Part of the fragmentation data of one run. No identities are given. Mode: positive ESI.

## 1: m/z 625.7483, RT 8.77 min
289.9428 4
331.9557 3
351.9627 3
393.9711 7
413.9710 3
415.9696 4
455.9921 3
456.9923 4
476.0003 3
477.9901 6
478.9919 6
540.0057 14
541.0087 10
558.0129 6
622.0300 43
623.0330 100
624.0362 22
625.7410 5

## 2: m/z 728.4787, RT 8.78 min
99.0810 3
108.0848 6
115.0765 3
117.0893 7
233.1743 4
331.1726 3
361.2211 3
389.2155 4
389.2527 3
447.2539 3
447.2940 5
505.2919 6
505.3285 4
507.2819 3
690.4681 3
699.4753 6
699.9774 3
728.4792 100

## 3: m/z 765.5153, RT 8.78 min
109.0644 4
117.0907 10
144.0785 6
175.1334 8
291.2138 6
347.2002 8
367.2646 6
389.2499 6
447.2909 5
522.3346 5
563.3799 5
621.4038 5
649.7231 5
695.4503 7
728.9689 5
729.4861 9
753.5089 5
765.5154 100

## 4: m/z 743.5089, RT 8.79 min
99.0805 4
108.0865 7
115.0760 5
117.0905 6
157.1165 5
175.1338 5
186.1253 4
205.1411 3
313.1987 4
371.2382 3
389.2544 5
447.3002 3
505.3300 4
535.3415 4
664.0248 3
708.4681 3
740.4692 4
743.4998 100

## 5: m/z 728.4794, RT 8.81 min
99.0789 4
108.0849 5
117.0555 4
117.0899 8
175.1326 8
205.1415 4
313.1634 3
331.2088 3
505.2960 9
563.3447 7
621.3844 6
651.3973 4
661.4256 3
693.7907 4
699.4746 6
699.9805 5
709.4659 4
728.4777 100

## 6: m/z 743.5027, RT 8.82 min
87.0433 5
89.0594 5
116.0831 3
117.0916 10
157.1210 5
175.1336 4
186.1256 6
233.1717 6
313.1986 4
361.2301 4
389.2556 4
447.2896 4
461.2802 3
477.3063 7
503.3152 4
505.3369 4
608.3983 4
743.5004 100

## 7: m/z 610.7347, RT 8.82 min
99.0776 32
115.0744 32
117.0884 58
133.0855 50
174.9290 22
175.1287 29
177.1129 30
191.1320 23
207.1160 24
219.1651 21
283.2605 22
389.2458 34
394.2104 32
416.2434 22
435.2504 23
448.2924 25
591.3817 25
610.7283 100

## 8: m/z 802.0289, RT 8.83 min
87.0419 5
103.0392 8
115.0760 4
117.0906 8
137.1058 4
147.0627 3
157.1241 3
175.1342 3
186.1218 3
233.1766 6
291.2170 3
419.2231 4
477.2703 4
505.3396 3
535.3123 3
563.3793 3
665.4313 3
802.0267 100

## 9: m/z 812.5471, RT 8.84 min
99.0797 74
103.0374 100
117.0905 94
157.1252 52
191.0928 58
197.1162 56
233.1723 58
281.1615 66
389.2457 89
405.2066 90
521.2910 76
695.4191 53
768.8036 55
779.5054 93
809.0242 58
809.5242 98
810.0283 64
810.5268 74

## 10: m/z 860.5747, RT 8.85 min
108.0855 4
115.0771 6
133.0850 6
157.1235 9
175.1312 7
186.1254 5
189.1145 6
233.1698 5
255.1524 6
331.2091 5
389.2531 6
448.3044 6
505.3377 9
537.3074 4
551.3482 4
711.4318 5
769.4843 5
860.5727 100

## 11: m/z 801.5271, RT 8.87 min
103.0387 4
117.0901 6
147.0665 3
175.1351 6
186.1247 4
303.1386 3
361.1786 4
371.2399 3
419.2208 3
447.2964 3
477.2787 3
505.3427 3
563.3815 4
651.3834 3
709.4409 3
767.4730 3
772.5308 4
801.5239 100

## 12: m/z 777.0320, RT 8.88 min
99.0787 88
117.0909 78
157.1232 85
161.0894 45
175.1318 81
186.1278 81
234.1698 48
329.1989 47
376.2361 42
389.2501 96
433.2415 73
447.2906 88
505.3377 48
549.3250 56
607.3668 100
665.4009 46
723.4476 58
750.5162 52

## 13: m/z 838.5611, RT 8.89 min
87.0432 8
99.0821 6
117.0907 7
133.0869 8
157.1082 5
175.1324 7
186.1215 5
283.1748 4
301.1678 5
319.1711 5
447.2894 7
551.3359 5
552.3465 5
667.4307 5
725.4536 5
783.5063 6
835.0348 5
838.5591 100

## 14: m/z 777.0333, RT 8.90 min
99.0817 53
108.0851 61
115.0764 57
117.0897 89
157.1228 77
175.1326 60
186.1275 61
233.1737 54
244.1634 55
317.1544 61
389.2491 57
433.2404 86
447.2938 99
491.2770 100
506.3358 56
563.3824 65
665.4123 63
724.4718 47

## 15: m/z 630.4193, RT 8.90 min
101.0935 13
103.0399 13
117.0907 17
133.0860 22
157.1242 14
331.1028 17
332.1049 13
343.1003 13
349.1845 13
367.2135 16
380.7423 14
407.1934 14
483.7970 13
505.3360 14
508.3193 19
581.3373 17
621.4014 13
630.4125 100

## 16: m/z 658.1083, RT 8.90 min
108.0828 39
115.0775 38
117.0887 100
144.0772 46
177.1118 48
188.1015 37
233.1737 41
331.2079 41
389.2397 42
433.2689 47
447.2886 62
505.3351 39
513.3016 39
513.8154 54
523.3049 44
525.2796 37
571.3594 43
621.4166 38

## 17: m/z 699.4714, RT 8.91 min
89.0575 2
108.0860 3
115.0738 2
117.0899 4
157.1185 2
175.1303 2
186.1240 2
233.1747 3
371.2392 2
389.2473 5
390.2508 2
447.2906 2
505.3324 3
563.3721 3
564.3681 2
621.4122 2
679.4540 2
699.4720 100

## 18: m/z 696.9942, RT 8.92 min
115.0746 30
117.0877 43
157.1217 29
175.1310 69
176.1370 25
186.1213 34
233.1761 46
313.1956 50
331.2069 29
389.2486 52
447.2871 100
448.2997 30
505.3260 86
563.3662 46
621.4155 40
679.4597 41
680.4692 27
693.4404 27

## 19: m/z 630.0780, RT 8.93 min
89.0569 20
102.0674 19
117.0887 44
233.1732 31
313.1949 19
331.1047 26
343.1002 16
367.2279 16
389.2172 16
389.2438 18
393.2116 17
433.2667 16
447.2912 23
498.3086 16
505.2880 17
505.3257 16
509.2889 17
630.0739 100

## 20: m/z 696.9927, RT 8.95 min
99.0795 59
115.0742 37
117.0892 60
133.0849 42
157.1005 32
157.1216 32
175.1312 76
233.1709 35
313.2007 58
389.2462 79
397.2232 39
447.2908 90
497.3073 32
505.3333 100
563.3751 43
621.4108 56
680.4625 33
694.1165 57

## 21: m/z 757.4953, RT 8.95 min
117.0873 7
157.1221 4
175.1314 5
313.1970 3
331.2000 5
361.2236 4
389.2396 3
397.2760 3
419.2627 3
447.2541 4
447.2874 5
448.2892 3
472.3416 3
505.3163 4
563.3689 4
621.3766 3
728.4905 5
757.4944 100

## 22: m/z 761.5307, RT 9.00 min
117.0907 71
133.0874 42
175.1316 96
313.1998 34
361.2210 46
389.2511 46
390.2547 43
419.2576 32
433.2701 34
477.3056 61
505.3361 45
535.3430 30
593.3832 51
651.4214 36
709.4646 59
758.0029 100
758.5049 82
759.4970 42

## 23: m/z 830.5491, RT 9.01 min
99.0793 9
108.0841 14
117.0903 13
157.1203 5
175.1317 7
175.1549 4
186.1208 13
233.1394 4
331.2048 4
367.2636 7
389.2502 4
419.2193 5
420.2287 4
477.2634 7
622.4161 5
709.4303 6
723.4401 4
830.5444 100

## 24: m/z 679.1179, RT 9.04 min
89.0590 25
108.0880 18
115.0759 16
117.0902 28
133.0837 34
157.1223 23
166.0882 26
175.1332 18
177.1115 14
197.1150 15
233.1758 18
255.1555 14
381.2356 14
393.2106 14
505.3259 22
567.3328 15
667.4219 14
679.1088 100

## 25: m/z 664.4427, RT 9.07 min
87.0428 8
117.0911 21
133.0872 19
155.1052 9
175.1331 8
177.1100 12
233.1723 13
382.7058 7
389.2490 8
405.2445 9
425.2589 13
463.2815 11
491.3152 8
520.3124 8
535.3385 8
553.3141 8
563.3754 9
664.4328 100

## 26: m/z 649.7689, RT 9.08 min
87.0426 71
102.0695 39
103.0370 56
115.0760 58
117.0916 100
133.0858 47
175.1332 73
331.2047 59
371.2291 55
375.2419 39
389.2492 45
447.2961 52
451.2525 35
476.7846 39
477.2996 47
553.3324 36
554.3192 36
621.4071 36

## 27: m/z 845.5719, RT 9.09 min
99.0799 5
108.0847 7
115.0757 6
117.0910 9
157.1190 4
177.1136 5
233.1746 6
255.1586 4
333.1837 4
389.2481 5
447.2935 4
505.3298 6
507.3163 4
563.3752 6
682.4489 4
739.4891 4
841.5528 7
845.5696 100

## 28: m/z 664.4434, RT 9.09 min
108.0878 60
117.0905 95
133.0851 77
144.0784 62
157.1245 53
175.1326 100
324.1660 64
331.2050 80
393.2134 62
433.2631 82
462.2844 68
462.7779 51
481.2591 94
539.3047 79
549.3343 59
597.3418 76
609.4064 67
621.4185 54

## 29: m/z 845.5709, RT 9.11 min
117.0922 4
157.1008 5
157.1238 4
175.1316 4
186.1240 3
331.2498 3
389.2463 4
390.2504 3
447.2933 4
505.3289 3
563.3770 4
623.4005 3
679.4586 3
690.4799 3
797.5233 4
842.2411 4
843.5714 3
845.5676 100

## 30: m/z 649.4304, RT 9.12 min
89.0589 10
99.0813 10
115.0738 17
117.0907 19
133.0860 11
157.1235 10
175.1308 17
389.2522 13
437.2347 10
438.2852 8
451.2396 9
469.2985 11
563.3765 11
621.8833 11
623.4042 9
625.3717 8
647.4533 14
649.4253 100

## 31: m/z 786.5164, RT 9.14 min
117.0894 12
157.1203 13
175.1328 9
291.2097 4
389.2123 4
389.2467 6
447.2520 6
487.3286 4
505.2968 4
505.3324 8
523.3395 4
563.3448 4
563.3626 5
621.3889 5
727.4749 5
742.4697 4
758.5429 4
786.5143 100

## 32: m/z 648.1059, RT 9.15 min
99.0804 50
117.0549 51
117.0902 67
157.1207 63
175.1320 85
186.1185 56
233.1720 50
389.2515 100
393.2072 80
411.2336 50
433.2725 61
447.2881 74
448.2956 55
451.2485 68
468.2751 50
505.3280 67
563.3822 72
564.3758 53

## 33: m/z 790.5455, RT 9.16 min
87.0448 29
117.0889 47
147.1003 32
157.1199 47
175.1324 75
233.1728 34
361.2168 44
389.2477 43
419.2576 49
477.2982 39
505.3334 29
535.3351 36
563.3652 35
593.3811 34
786.5146 32
787.0164 100
787.5167 64
788.0131 31

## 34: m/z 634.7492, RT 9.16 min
99.0792 12
115.0751 15
117.0885 12
157.1202 9
175.1317 14
177.1116 8
302.1664 9
313.1965 9
349.1833 13
389.2437 19
393.2060 9
418.2550 10
447.2886 11
505.3315 17
563.3660 8
621.4162 10
625.3700 9
634.7424 100

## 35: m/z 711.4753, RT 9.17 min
89.0575 50
115.0733 65
117.0904 100
157.1225 61
175.1308 84
177.1099 72
233.1741 47
393.2038 49
424.2474 44
425.2546 58
437.2240 47
491.2949 44
495.2779 52
535.3385 67
566.3607 47
653.4119 61
708.7850 52
709.4596 47

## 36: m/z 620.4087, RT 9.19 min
125.9905 6
289.9397 8
291.9384 5
331.9511 9
351.9560 7
353.9525 6
393.9653 18
395.9620 5
413.9727 13
415.9696 13
455.9836 20
457.9783 5
475.9879 25
477.9842 32
539.9996 100
541.0018 9
558.0109 28
620.4019 20

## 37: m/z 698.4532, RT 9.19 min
89.0580 6
115.0727 5
117.0892 8
133.0871 14
177.1097 6
361.2140 5
393.2078 5
410.2348 5
425.2627 6
437.2355 6
439.7823 5
449.2666 6
463.2858 5
505.3185 5
523.3063 5
639.3940 5
653.3950 5
698.4512 100

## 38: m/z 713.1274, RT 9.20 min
87.0457 6
99.0776 8
108.0827 8
115.0734 23
117.0904 10
133.0848 10
166.0892 7
175.1309 10
177.1105 6
233.1725 7
389.2422 6
447.2841 7
535.3188 12
593.3798 6
607.3896 6
665.4299 7
711.4174 9
713.1245 100

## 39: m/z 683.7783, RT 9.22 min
115.0736 7
117.0894 15
133.0852 10
175.1306 7
221.1379 6
349.1764 5
363.1921 7
367.2206 5
374.2203 6
389.2424 6
417.2540 5
425.2497 5
505.3219 5
519.3170 4
595.3759 5
665.4355 4
681.4205 4
683.7726 100

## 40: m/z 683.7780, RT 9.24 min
87.0447 7
117.0892 9
133.0819 11
175.1304 4
233.1714 5
313.1896 4
388.2377 5
389.2479 6
393.2103 5
396.2324 5
421.2416 5
437.2248 5
447.2876 5
483.3045 5
579.3558 4
595.3624 4
639.3857 4
683.7739 100

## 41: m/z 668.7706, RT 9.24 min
87.0424 5
99.0769 6
108.0850 8
115.0743 6
117.0892 11
133.0845 7
147.0991 6
157.1204 6
175.1303 9
233.1762 5
363.2034 6
389.2468 5
391.2310 5
410.2541 5
419.2552 6
463.2845 7
537.3188 6
668.7640 100

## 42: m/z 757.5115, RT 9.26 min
99.0797 2
108.0826 2
115.0741 4
117.0898 4
157.1217 2
175.1319 4
186.1223 2
233.1708 4
331.2065 2
389.2480 5
447.2841 5
448.2880 2
505.3273 4
563.3702 3
621.4097 4
622.4115 2
679.4542 2
757.5103 100

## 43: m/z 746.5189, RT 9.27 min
99.0787 29
117.0894 59
175.1312 34
233.1738 33
313.1943 25
331.2035 26
371.2358 19
389.2469 56
390.2518 18
447.2876 72
505.3292 100
506.3358 22
563.3714 56
564.3715 28
621.4141 37
679.4543 28
680.4642 20
737.4938 29

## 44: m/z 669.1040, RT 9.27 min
87.0429 6
99.0786 6
115.0735 5
117.0889 17
133.0841 9
157.1184 7
175.1307 7
177.1104 6
233.1708 5
313.1939 7
347.2013 5
389.2450 9
419.2510 8
505.3260 7
607.3937 6
637.3995 5
667.4026 7
669.1005 100

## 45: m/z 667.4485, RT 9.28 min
87.0421 65
99.0774 65
115.0736 81
117.0899 100
133.0874 53
144.0759 68
166.0872 72
175.1286 85
233.1705 75
313.1916 52
359.2191 56
381.2234 68
389.2420 74
393.2042 49
447.2861 62
505.3245 50
550.3523 47
563.3654 65

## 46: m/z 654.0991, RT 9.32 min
117.0900 10
133.0842 12
157.1239 4
175.1338 7
371.2338 5
389.2466 10
393.2079 5
447.2855 5
491.3191 4
505.3320 11
509.2885 5
563.3721 5
565.3491 5
567.3293 4
595.3636 6
623.3962 4
639.3853 4
654.0951 100

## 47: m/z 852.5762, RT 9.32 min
117.0902 6
157.1232 2
165.1013 2
175.1326 3
186.1258 3
194.1203 3
215.1443 3
389.2473 4
405.2441 4
505.3334 3
521.3237 2
563.3779 2
579.3684 2
621.4186 3
637.4132 5
695.4509 5
753.4933 4
852.5763 100

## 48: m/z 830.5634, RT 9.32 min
99.0792 3
115.0746 3
117.0910 4
157.1204 3
175.1319 5
233.1743 4
313.1988 3
389.2507 4
419.2624 2
447.2907 4
505.3288 3
535.3434 3
563.3752 5
621.4236 3
651.4293 3
737.4977 3
767.5114 3
830.5629 100

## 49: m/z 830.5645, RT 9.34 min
89.0595 2
115.0738 3
117.0904 4
147.1029 2
175.1332 3
233.1743 3
361.2170 2
419.2600 3
447.2937 4
477.2994 4
505.3340 3
535.3431 2
563.3729 3
621.4187 3
651.4258 4
710.4713 2
767.5090 3
830.5637 100

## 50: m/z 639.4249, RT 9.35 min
115.0752 6
117.0893 12
133.0867 8
177.1124 5
233.1756 7
255.1542 5
305.1583 5
361.2166 5
363.2005 6
389.2482 7
396.2360 5
421.2396 4
447.2910 6
505.3291 8
523.3074 7
563.3731 5
621.4150 5
639.4202 100

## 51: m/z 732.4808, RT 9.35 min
83.0866 4
87.0446 9
103.0378 4
115.0736 9
117.0910 7
133.0873 5
144.0760 5
157.1187 5
175.1320 11
177.1111 8
305.1663 5
405.2497 4
505.2981 5
527.3192 5
606.8685 4
653.4072 6
678.7603 5
732.4797 100

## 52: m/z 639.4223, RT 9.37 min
115.0742 6
117.0922 9
133.0856 5
157.1252 6
255.1550 6
363.1959 6
371.2343 8
389.2511 8
396.2407 6
433.2719 5
447.2919 9
454.2837 5
505.3339 5
512.8228 5
523.3091 6
563.3738 7
595.3665 5
639.4202 100

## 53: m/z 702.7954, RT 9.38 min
87.0418 3
89.0596 3
115.0772 6
117.0905 6
133.0851 6
175.1318 6
221.1371 3
233.1729 4
319.1711 4
348.2134 3
363.1999 4
396.2372 4
417.2623 3
447.2818 3
463.2847 3
477.2953 3
697.4352 3
702.7910 100

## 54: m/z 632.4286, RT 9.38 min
99.0778 43
117.0903 90
133.0856 68
175.1309 47
177.1145 41
255.1570 47
331.2039 56
351.2229 47
363.1956 58
389.2514 75
447.2890 46
454.7812 43
479.2829 47
483.3007 41
505.3323 100
563.3751 64
595.3694 40
621.4136 70

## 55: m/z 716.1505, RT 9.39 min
117.0898 100
133.0841 77
144.0741 54
157.1207 42
166.0894 38
175.1321 69
177.1144 45
349.1848 54
419.2601 40
424.2508 44
433.2721 42
447.2890 41
491.3145 70
535.3414 47
571.3576 39
655.3993 37
669.4374 39
679.4547 60

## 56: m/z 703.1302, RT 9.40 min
117.0889 4
131.0681 2
133.0843 3
173.0957 3
175.1322 5
177.1130 4
233.1721 2
359.2130 2
396.2416 3
432.2667 2
447.2873 3
593.3877 3
595.3679 3
637.4113 2
649.0864 2
665.4374 3
697.4226 2
703.1281 100

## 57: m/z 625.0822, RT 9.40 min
269.9353 2
289.9422 2
331.9532 2
351.9578 2
393.9700 5
413.9755 2
415.9707 3
447.2830 1
455.9863 3
475.9911 3
477.9874 5
540.0046 14
541.0075 3
558.0141 4
559.0176 2
622.0280 100
623.0294 36
625.0789 16

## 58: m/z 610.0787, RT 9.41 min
108.0842 98
117.0893 72
175.1340 60
313.1941 54
331.2037 47
377.2132 49
389.2492 89
391.2264 69
429.2769 67
435.2550 63
447.2903 100
448.2933 46
468.2928 50
494.2912 47
505.3306 63
545.3620 54
551.3362 82
563.3688 63

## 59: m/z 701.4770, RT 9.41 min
89.0582 62
99.0797 68
115.0752 90
117.0905 100
133.0869 57
166.0935 47
175.1309 61
233.1749 91
361.2186 52
366.2301 51
389.7301 47
391.2295 47
393.2078 44
447.2838 60
495.2765 45
507.3225 45
637.4233 45
655.3820 53

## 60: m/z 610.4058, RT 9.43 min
89.0582 5
99.0792 4
108.0860 5
117.0898 13
133.0842 4
175.1310 4
331.2079 5
342.2160 4
352.2060 4
381.2308 4
389.2479 12
435.2514 6
439.7749 4
447.2880 13
448.2949 5
505.3332 12
526.3315 4
610.4011 100

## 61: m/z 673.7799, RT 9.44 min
87.0441 4
99.0802 3
108.0854 5
117.0890 5
133.0844 6
175.1329 5
233.1754 4
347.2057 4
389.2433 7
449.2721 4
475.3027 4
477.2979 4
521.3238 5
563.3680 4
637.4139 3
671.4327 4
671.9395 7
673.7759 100

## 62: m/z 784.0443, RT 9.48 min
117.0883 67
157.1148 32
175.1290 54
186.1206 57
233.1704 35
331.2024 35
389.2434 91
447.2840 100
505.3248 89
563.3661 60
621.4064 70
679.4489 64
680.4477 32
737.4828 54
780.8229 73
781.1641 86
781.4953 87
781.8333 53

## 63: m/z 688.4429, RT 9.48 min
115.0721 5
117.0888 5
133.0848 4
233.1699 4
331.2079 5
389.2379 7
393.2008 5
447.2830 9
469.2715 4
498.3002 4
498.8006 4
505.3220 9
563.3666 6
621.4069 5
625.3666 5
679.4440 4
683.3979 6
688.4414 100

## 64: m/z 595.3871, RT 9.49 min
108.0856 5
117.0900 11
133.0789 5
342.7088 4
389.2414 9
390.2457 4
391.2211 5
405.2356 5
417.2597 5
446.2740 9
447.2855 14
448.2906 4
449.2949 4
505.3270 6
507.3035 5
563.3669 8
579.3590 5
595.3839 100

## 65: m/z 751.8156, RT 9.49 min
87.0463 3
99.0781 3
115.0732 3
117.0884 7
133.0828 7
151.0815 3
157.1222 3
166.0876 3
175.1301 3
195.1087 3
349.1767 3
367.2091 3
395.7443 3
454.2762 4
463.2806 3
667.4139 3
749.4688 3
751.8132 100

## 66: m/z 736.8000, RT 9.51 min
99.0777 4
115.0731 6
117.0871 5
133.0820 7
151.0819 4
175.1308 5
177.1088 4
221.1332 3
233.1676 5
377.2084 3
389.2234 4
393.1971 5
410.2437 4
451.2383 4
523.2969 4
651.4078 3
695.4349 3
736.7985 100

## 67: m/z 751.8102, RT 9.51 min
89.0579 4
108.0796 4
117.0867 5
133.0816 7
144.0732 6
166.0838 5
177.1127 7
359.2037 4
418.2481 4
505.7954 4
534.3268 4
570.8422 3
637.3824 4
673.7610 4
683.3959 4
695.4275 5
709.4439 4
751.8065 100

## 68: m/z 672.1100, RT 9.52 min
99.0769 34
115.0734 31
117.0882 49
133.0809 36
144.0714 56
175.1269 41
233.1686 32
349.1737 51
389.2368 37
447.2749 100
476.7834 32
505.3148 54
523.2909 32
534.8264 35
563.3554 35
621.3970 50
668.7545 36
669.0883 46

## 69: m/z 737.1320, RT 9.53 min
99.0772 2
117.0879 5
133.0817 4
157.1173 3
177.1086 6
289.1524 2
377.1977 2
389.2250 2
418.2389 2
460.2665 3
461.2712 3
476.2815 2
477.2920 3
505.3117 2
581.3356 2
593.3730 4
637.3914 2
737.1307 100

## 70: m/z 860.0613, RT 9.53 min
117.0870 4
157.1171 3
175.1295 5
215.1366 3
389.2384 4
419.2401 2
447.2743 3
477.2857 3
478.2974 2
505.3162 4
535.3276 3
563.3608 2
593.3652 3
651.4083 2
710.4522 3
814.8558 2
858.5426 4
860.0610 100

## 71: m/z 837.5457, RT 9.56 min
108.0807 2
115.0714 2
117.0871 5
186.1200 2
375.2209 2
389.2398 3
433.2633 4
447.2751 5
491.2999 2
505.3189 3
549.3438 2
563.3557 2
607.3798 3
621.3979 2
665.4235 3
723.4640 2
737.4781 2
837.5461 100

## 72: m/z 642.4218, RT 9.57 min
99.0768 47
117.0867 100
175.1272 60
233.1650 58
371.2279 42
377.2023 62
389.2393 73
409.2580 43
432.2543 62
447.2797 86
448.2798 42
461.2756 69
490.2974 48
493.2838 38
505.3198 72
563.3557 91
609.3635 36
621.3970 36

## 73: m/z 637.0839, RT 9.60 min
99.0785 49
117.0863 97
151.0782 49
175.1276 100
313.1901 72
319.1632 48
374.2179 49
377.2044 58
389.2387 69
403.2365 54
403.7385 50
432.2537 60
447.2780 90
461.2781 65
461.7780 48
505.3212 61
548.3334 42
621.4061 43

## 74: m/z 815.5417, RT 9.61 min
99.0776 1
115.0723 3
117.0880 3
157.1190 2
175.1295 3
233.1702 3
389.2410 4
447.2844 6
448.2828 1
505.3224 5
506.3237 1
563.3654 4
621.4042 3
679.4460 3
680.4434 1
737.4863 3
795.5308 2
815.5414 100

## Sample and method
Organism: Mus musculus
MS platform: maXis
Study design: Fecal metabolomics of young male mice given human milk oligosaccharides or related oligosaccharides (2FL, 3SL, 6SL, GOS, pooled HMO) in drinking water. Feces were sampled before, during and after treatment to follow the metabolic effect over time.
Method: C18 reverse phase, positive ESI LC-MS/MS
Material: feces
Treatment: GOS in drinking water
Treatment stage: Treatment
Time: day of treatment: d7
